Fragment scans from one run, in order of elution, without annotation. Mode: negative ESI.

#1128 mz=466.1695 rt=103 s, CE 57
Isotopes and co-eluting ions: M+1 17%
mz,intensity
289.3474,8
277.0155,10
274.2448,9
199.0721,100
155.0823,11
139.0501,12
108.8597,8

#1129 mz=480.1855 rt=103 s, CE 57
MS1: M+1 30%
mz,intensity
278.7220,20
213.0878,100
169.0977,31
99.8705,16

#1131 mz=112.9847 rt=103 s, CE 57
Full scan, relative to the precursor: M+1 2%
mz,intensity
112.9852,4
68.9948,100

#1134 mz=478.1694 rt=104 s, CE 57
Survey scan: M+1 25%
mz,intensity
211.0721,100
198.9062,9
167.0820,30
143.0640,9

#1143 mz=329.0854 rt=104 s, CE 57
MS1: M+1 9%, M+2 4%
mz,intensity
285.1458,12
134.7925,7
88.0396,7
61.9874,100
61.7993,6
57.5836,6

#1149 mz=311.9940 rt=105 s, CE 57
mz,intensity
266.0889,6
233.3729,4
134.0465,100
107.0358,6
68.7685,4

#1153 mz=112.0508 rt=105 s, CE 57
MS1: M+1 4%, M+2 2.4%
mz,intensity
112.0508,100
101.3468,2
74.4538,2
67.3056,2

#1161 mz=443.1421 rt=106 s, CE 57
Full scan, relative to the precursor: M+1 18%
mz,intensity
199.0717,100
118.4606,30
80.2328,27
72.6599,24
65.6028,26
59.4988,24

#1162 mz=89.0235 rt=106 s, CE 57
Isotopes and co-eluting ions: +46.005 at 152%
mz,intensity
89.0236,100
71.9906,11
70.6710,9
61.4621,13
60.5922,9
54.7873,9

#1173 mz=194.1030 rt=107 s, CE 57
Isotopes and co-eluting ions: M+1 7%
mz,intensity
110.0342,100
94.1148,82
50.0407,80

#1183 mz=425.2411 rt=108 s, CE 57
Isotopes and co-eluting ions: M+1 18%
mz,intensity
425.2409,100
421.7583,49
128.8700,41
58.9868,38

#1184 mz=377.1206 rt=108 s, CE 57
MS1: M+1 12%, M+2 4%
mz,intensity
353.2225,12
210.6055,13
140.3958,14
133.0500,100
102.3132,15
71.0134,18
54.4969,17

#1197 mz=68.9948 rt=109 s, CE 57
mz,intensity
68.9948,100
66.4968,7
61.2794,8
50.3304,7

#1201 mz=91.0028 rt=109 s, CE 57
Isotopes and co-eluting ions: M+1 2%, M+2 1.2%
mz,intensity
80.7820,87
66.9459,100
54.4211,85
51.8420,87

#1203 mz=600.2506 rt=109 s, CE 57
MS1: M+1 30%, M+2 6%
mz,intensity
600.2502,100
226.2173,41
192.7785,41
102.0180,38
91.8761,36

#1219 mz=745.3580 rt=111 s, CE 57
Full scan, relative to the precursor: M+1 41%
mz,intensity
497.8703,100
96.6491,94
85.7982,77
76.8525,99
73.8032,78
61.9466,82
58.7311,82

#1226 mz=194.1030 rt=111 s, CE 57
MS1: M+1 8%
mz,intensity
137.6932,94
80.9640,100
67.6193,79
52.8348,81

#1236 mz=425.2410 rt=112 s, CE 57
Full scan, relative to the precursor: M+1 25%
mz,intensity
425.2399,100
299.2052,32
73.0491,32
57.9851,36

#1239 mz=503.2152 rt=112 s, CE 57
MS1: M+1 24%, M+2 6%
mz,intensity
462.2196,36
284.4185,31
275.1031,100
185.2525,29

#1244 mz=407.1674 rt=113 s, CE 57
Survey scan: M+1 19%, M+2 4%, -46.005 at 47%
mz,intensity
405.1229,45
282.2162,44
227.1030,100
104.9456,59

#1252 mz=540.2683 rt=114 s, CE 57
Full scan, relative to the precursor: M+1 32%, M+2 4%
mz,intensity
312.1557,100
118.4652,75
97.7354,58
60.4851,61

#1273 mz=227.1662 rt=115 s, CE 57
mz,intensity
183.1134,100
155.1184,3
155.0820,2
127.0869,24
116.0709,8
112.0755,3
112.0396,9
111.0320,2
100.0761,2
84.0444,3
82.0290,35
70.0287,5
58.0287,3

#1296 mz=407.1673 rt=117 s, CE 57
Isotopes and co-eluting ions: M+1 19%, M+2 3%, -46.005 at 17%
mz,intensity
292.5335,14
227.1040,100
216.5272,16
213.7781,13
183.1128,24
129.3863,14
99.7019,16
72.7492,14
60.4239,13

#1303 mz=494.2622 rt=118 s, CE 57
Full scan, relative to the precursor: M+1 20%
mz,intensity
494.2613,100
209.0000,43
140.0545,48
71.9845,44

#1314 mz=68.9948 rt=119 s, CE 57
mz,intensity
68.9948,100

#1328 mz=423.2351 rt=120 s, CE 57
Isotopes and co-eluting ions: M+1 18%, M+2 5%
mz,intensity
366.3824,23
321.3052,20
243.1711,100
204.8265,21
130.0871,36
84.9816,23
65.8827,26

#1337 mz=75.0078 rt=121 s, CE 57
mz,intensity
75.0079,100

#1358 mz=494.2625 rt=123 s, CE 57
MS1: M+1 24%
mz,intensity
494.2622,100
229.9716,61
56.9468,50
55.9400,56

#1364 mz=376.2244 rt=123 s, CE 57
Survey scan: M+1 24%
mz,intensity
376.2236,100
305.1522,13
228.1695,13
208.8437,11
164.0714,22

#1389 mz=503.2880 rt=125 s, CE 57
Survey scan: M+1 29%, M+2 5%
mz,intensity
503.2870,100
185.1315,12
183.1494,13
84.0138,10

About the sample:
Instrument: Thermo Q Exactive HF hybrid Orbitrap
Run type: pooled QC
Run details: factor: Pool; material: Media; sample source: bacterial growth media
Dataset: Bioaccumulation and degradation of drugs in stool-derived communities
